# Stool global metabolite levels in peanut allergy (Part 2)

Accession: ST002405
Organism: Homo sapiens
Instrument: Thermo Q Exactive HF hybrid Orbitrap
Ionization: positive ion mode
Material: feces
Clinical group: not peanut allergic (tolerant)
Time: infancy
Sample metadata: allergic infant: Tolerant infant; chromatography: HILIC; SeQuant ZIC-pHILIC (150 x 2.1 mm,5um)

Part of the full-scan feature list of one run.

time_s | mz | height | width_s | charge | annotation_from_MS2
701 | 175.1078 | 9.0e7 | 13 | 1 |
701 | 154.0745 | 1.8e6 | 10 | - |
703 | 148.0604 | 5.7e7 | 12 | 1 |
703 | 84.0451 | 1.3e6 | 12 | - |
704 | 118.1094 | 8.8e5 | 7 | - |
706 | 104.0517 | 1.8e6 | 7 | - |
706 | 118.1090 | 9.4e5 | 7 | - |
707 | 176.0558 | 1.2e6 | 12 | - |
708 | 118.0628 | 1.9e6 | 7 | - |
708 | 176.0552 | 1.3e6 | 14 | - |
708 | 289.1851 | 6.3e5 | 20 | - |
710 | 118.0649 | 8.8e5 | 5 | - |
711 | 118.1097 | 4.1e6 | 7 | - |
711 | 104.0902 | 3.3e6 | 9 | 1 |
711 | 68.0502 | 7.3e5 | 17 | - |
711 | 128.0709 | 6.3e5 | 19 | - |
713 | 104.0710 | 5.8e8 | 21 | 1 |
713 | 87.0447 | 7.3e7 | 20 | 1 |
713 | 86.0607 | 6.3e7 | 20 | 1 |
713 | 118.0628 | 3.4e6 | 5 | - |
713 | 434.1905 | 1.7e6 | 21 | - |
713 | 117.7820 | 8.0e5 | 19 | 3 |
713 | 118.3923 | 6.1e5 | 14 | - |
715 | 69.0342 | 4.4e6 | 20 | - |
715 | 434.1872 | 2.0e6 | 25 | 1 |
715 | 105.0681 | 9.8e5 | 19 | - |
716 | 118.0865 | 9.1e8 | 19 | 1 |
716 | 101.0602 | 9.4e7 | 18 | 1 |
716 | 100.0762 | 6.9e7 | 18 | 1 |
716 | 104.0522 | 3.0e6 | 7 | 1 |
716 | 104.0906 | 2.4e6 | 6 | - |
716 | 119.0838 | 1.8e6 | 18 | - |
716 | 289.1879 | 6.9e5 | 18 | 1 |
720 | 118.1098 | 4.7e6 | 12 | 1 |
720 | 104.0901 | 2.6e6 | 10 | - |
720 | 101.0795 | 1.7e6 | 9 | - |
723 | 134.0453 | 9.4e5 | 12 | - |
723 | 118.0647 | 8.5e5 | 6 | - |
724 | 231.1887 | 7.3e5 | 21 | - |
725 | 266.1238 | 2.3e6 | 14 | 1 | C10H20NO7+
725 | 175.1083 | 6.9e5 | 19 | - |
725 | 255.1326 | 6.7e5 | 13 | 1 |
726 | 230.1863 | 2.3e7 | 17 | 1 |
728 | 118.1105 | 1.5e6 | 8 | - |
728 | 104.0906 | 1.2e6 | 9 | - |
728 | 76.0400 | 8.1e5 | 13 | - |
728 | 135.1020 | 6.2e5 | 14 | - |
729 | 106.0503 | 2.2e7 | 16 | 1 | C3H7NO3 [M+H]+
729 | 118.1101 | 1.4e6 | 5 | - |
730 | 110.0574 | 1.0e6 | 12 | - |
730 | 255.1346 | 6.8e5 | 14 | 1 |
732 | 118.0622 | 4.3e6 | 12 | 1 |
732 | 280.1393 | 1.9e6 | 13 | 1 | C11H22NO7+
736 | 134.0813 | 6.8e6 | 12 | 1 |
738 | 198.0852 | 2.8e6 | 12 | 1 |
740 | 176.1030 | 2.8e7 | 15 | 1 |
740 | 159.0766 | 3.8e6 | 12 | 1 |
744 | 245.1133 | 5.6e6 | 12 | 1 |
749 | 168.0293 | 8.4e7 | 23 | 1 | 2,6-Pyridinedicarboxylic acid, C7H5NO4 [M+H]+
749 | 367.1210 | 3.3e6 | 12 | 1 |
749 | 246.1562 | 2.7e6 | 14 | 1 |
749 | 192.0328 | 1.2e6 | 13 | 1 |
749 | 176.0670 | 6.7e5 | 12 | 1 |
750 | 185.0559 | 3.0e6 | 17 | 1 |
750 | 190.0113 | 1.9e6 | 16 | 1 |
750 | 163.0506 | 6.3e5 | 16 | 1 |
753 | 120.0659 | 7.2e5 | 28 | - |
755 | 148.0720 | 9.9e5 | 12 | - |
756 | 218.1501 | 4.0e6 | 14 | 1 |
756 | 132.1022 | 1.6e6 | 164 | 1 |
761 | 134.0814 | 6.7e6 | 14 | 1 |
761 | 116.0711 | 9.1e5 | 15 | - |
762 | 244.1657 | 5.5e6 | 25 | - |
762 | 231.0979 | 1.7e6 | 12 | 1 |
764 | 212.0952 | 9.9e6 | 173 | - | C7H18NO4S+
764 | 207.1496 | 1.2e6 | 21 | 1 | C12H19N2O+
764 | 162.0764 | 9.2e5 | 25 | 1 |
764 | 86.0608 | 8.8e5 | 19 | - |
765 | 172.0718 | 1.9e7 | 16 | 1 |
769 | 175.0828 | 8.8e5 | 13 | - |
770 | 92.0713 | 2.1e6 | 22 | 1 |
771 | 180.0871 | 1.2e6 | 13 | 1 |
780 | 106.0868 | 1.1e6 | 23 | - |
782 | 365.1057 | 3.8e6 | 30 | 1 |
782 | 262.1513 | 6.4e5 | 11 | 1 |
789 | 204.1347 | 7.0e5 | 12 | 1 |
789 | 89.1080 | 6.2e5 | 141 | - |
795 | 232.1407 | 1.9e6 | 16 | 1 |
799 | 116.1074 | 1.1e6 | 23 | 1 |
804 | 218.1250 | 1.2e6 | 13 | 1 |
823 | 105.0704 | 1.5e6 | 48 | - |
830 | 246.1813 | 2.7e7 | 25 | 1 |
830 | 159.1493 | 2.6e7 | 25 | 1 |
830 | 122.0967 | 3.5e6 | 47 | - |
834 | 235.1806 | 3.1e6 | 139 | - | C14H23N2O+
839 | 164.0671 | 1.1e6 | 133 | - |
846 | 152.1071 | 2.0e6 | 32 | 1 | C9H14NO+
846 | 144.9824 | 1.0e6 | 126 | - |
856 | 114.0918 | 1.8e6 | 159 | 1 |
858 | 128.9538 | 1.5e6 | 97 | - |
859 | 234.0772 | 1.5e6 | 54 | - |
869 | 103.1235 | 2.4e6 | 145 | 1 |
880 | 226.1552 | 6.6e5 | 18 | 1 |
891 | 90.0919 | 2.1e6 | 30 | 1 |
895 | 145.1651 | 9.5e5 | 10 | - |
897 | 145.1017 | 1.0e6 | 9 | 1 |
900 | 145.1656 | 1.1e6 | 12 | 1 |
901 | 86.0971 | 3.7e6 | 45 | 1 |
902 | 128.1071 | 7.3e6 | 27 | 1 |
904 | 145.1336 | 2.3e8 | 27 | 1 |
907 | 146.1309 | 1.4e6 | 24 | - |
910 | 145.1644 | 8.1e5 | 9 | - |
911 | 145.1020 | 8.2e5 | 13 | - |
915 | 89.0715 | 6.2e5 | 9 | - |
916 | 76.0764 | 2.0e7 | 33 | 1 |
921 | 89.0715 | 8.0e5 | 14 | - |
925 | 92.0712 | 6.6e5 | 23 | - |
930 | 100.0762 | 9.6e5 | 29 | - |
932 | 117.1026 | 8.2e5 | 20 | 1 |
939 | 131.1445 | 9.0e5 | 5 | - |
942 | 131.1450 | 1.4e6 | 11 | 1 |
945 | 131.1181 | 2.9e8 | 27 | 1 |
945 | 104.1075 | 8.2e7 | 25 | 1 |
945 | 114.0917 | 3.8e7 | 27 | 1 |
946 | 206.1510 | 6.8e5 | 17 | 2 |
947 | 132.1153 | 1.7e6 | 23 | 1 |
947 | 131.0908 | 1.4e6 | 5 | 1 |
950 | 74.0972 | 2.1e6 | 28 | 1 |
950 | 131.0910 | 1.2e6 | 8 | - |
951 | 131.1453 | 1.3e6 | 7 | - |
952 | 104.0713 | 6.3e5 | 5 | - |
955 | 72.0815 | 2.5e6 | 40 | - |
957 | 131.1452 | 9.3e5 | 9 | - |
961 | 90.0920 | 1.4e7 | 31 | 1 |
972 | 175.1442 | 1.0e7 | 21 | 1 | C8H19N2O2+
981 | 128.9538 | 2.1e6 | 131 | - |
982 | 265.1119 | 1.7e6 | 31 | 1 | C12H17N4OS+
983 | 203.1505 | 1.5e7 | 23 | - |
987 | 204.1538 | 1.1e6 | 17 | - |
989 | 103.1235 | 2.4e6 | 91 | - |
991 | 118.0866 | 2.8e6 | 55 | 1 |
991 | 104.0712 | 2.8e6 | 43 | 1 |
991 | 90.0557 | 9.7e5 | 56 | - |
1002 | 205.1550 | 8.1e5 | 17 | 1 |
1017 | 121.0652 | 3.8e6 | 50 | 1 |
1022 | 138.0915 | 4.0e6 | 51 | 1 |
1027 | 144.9824 | 1.0e6 | 659 | - |
1035 | 189.1599 | 2.9e7 | 24 | 1 |
1039 | 239.1391 | 9.8e5 | 16 | 1 | C12H19N2O3+
1047 | 76.0764 | 8.8e5 | 26 | 1 |
1051 | 177.0613 | 7.4e5 | 20 | 1 |
1053 | 177.0872 | 1.4e6 | 19 | 1 |
1055 | 115.0870 | 4.5e6 | 27 | 1 |
1056 | 133.0973 | 5.1e7 | 27 | 1 |
1056 | 116.0710 | 1.7e7 | 27 | 1 |
1057 | 155.0792 | 2.5e6 | 23 | - |
1063 | 86.0607 | 8.3e5 | 30 | 1 |
1067 | 103.0871 | 9.8e5 | 26 | - |
1082 | 246.1813 | 1.6e6 | 20 | 1 |
1082 | 173.1400 | 6.6e5 | 25 | 1 |
1092 | 161.1286 | 3.4e6 | 27 | 1 |
1138 | 72.0816 | 1.4e6 | 37 | - |
1157 | 212.0952 | 1.1e7 | 45 | 1 |
1157 | 191.0769 | 1.0e6 | 30 | 1 |
1158 | 147.1129 | 6.9e7 | 25 | 1 |
1158 | 130.0864 | 1.1e7 | 24 | 1 |
1158 | 169.0948 | 4.2e6 | 25 | 1 |
1158 | 191.1027 | 1.6e6 | 20 | - |
1161 | 84.0815 | 2.9e6 | 38 | - |
1162 | 132.1133 | 3.4e6 | 26 | - |
1162 | 155.1270 | 2.9e6 | 22 | - |
1174 | 132.1022 | 7.3e5 | 155 | - |
1215 | 164.0670 | 1.3e6 | 593 | - |
1218 | 100.1126 | 2.1e6 | 60 | - |
1222 | 175.1192 | 2.7e7 | 31 | 1 |
1222 | 185.1274 | 1.5e7 | 32 | 1 |
1305 | 132.1133 | 3.0e6 | 38 | - |
1338 | 144.0810 | 1.1e6 | 122 | - |
1338 | 161.1075 | 8.7e5 | 106 | - |
1365 | 145.1086 | 7.6e5 | 30 | 1 |
1374 | 139.0180 | 1.9e6 | 620 | 1 |
1391 | 123.0407 | 1.4e6 | 616 | - |
1577 | 128.9537 | 1.8e7 | 26 | 1 |
1577 | 103.1235 | 8.9e6 | 352 | - |
1577 | 168.9461 | 4.1e6 | 26 | 1 |
1577 | 234.9180 | 8.5e5 | 21 | - |
1578 | 106.9720 | 1.3e6 | 26 | - |
1583 | 86.0971 | 6.6e6 | 344 | 1 |
1585 | 116.0822 | 7.9e5 | 39 | 1 |
1635 | 144.9276 | 1.4e6 | 16 | - |
1650 | 78.9564 | 1.6e6 | 56 | - |
1660 | 138.9195 | 3.8e6 | 28 | - |
1660 | 232.8419 | 2.0e6 | 15 | 1 |
1660 | 216.8681 | 7.3e5 | 27 | - |
1660 | 376.7885 | 6.1e5 | 18 | 1 |
1661 | 176.8754 | 3.7e7 | 25 | 1 |
1661 | 160.9014 | 6.2e6 | 40 | - |
1661 | 96.9282 | 6.0e6 | 30 | - |
1661 | 338.8319 | 2.4e6 | 15 | 1 |
1661 | 79.9904 | 2.2e6 | 27 | 1 |
1661 | 162.8997 | 6.3e5 | 37 | - |
1662 | 94.9302 | 3.6e7 | 30 | - |
1662 | 276.8315 | 2.5e6 | 16 | 1 |
1662 | 250.0510 | 2.4e6 | 48 | 1 |
1701 | 144.9276 | 1.1e6 | 33 | - |
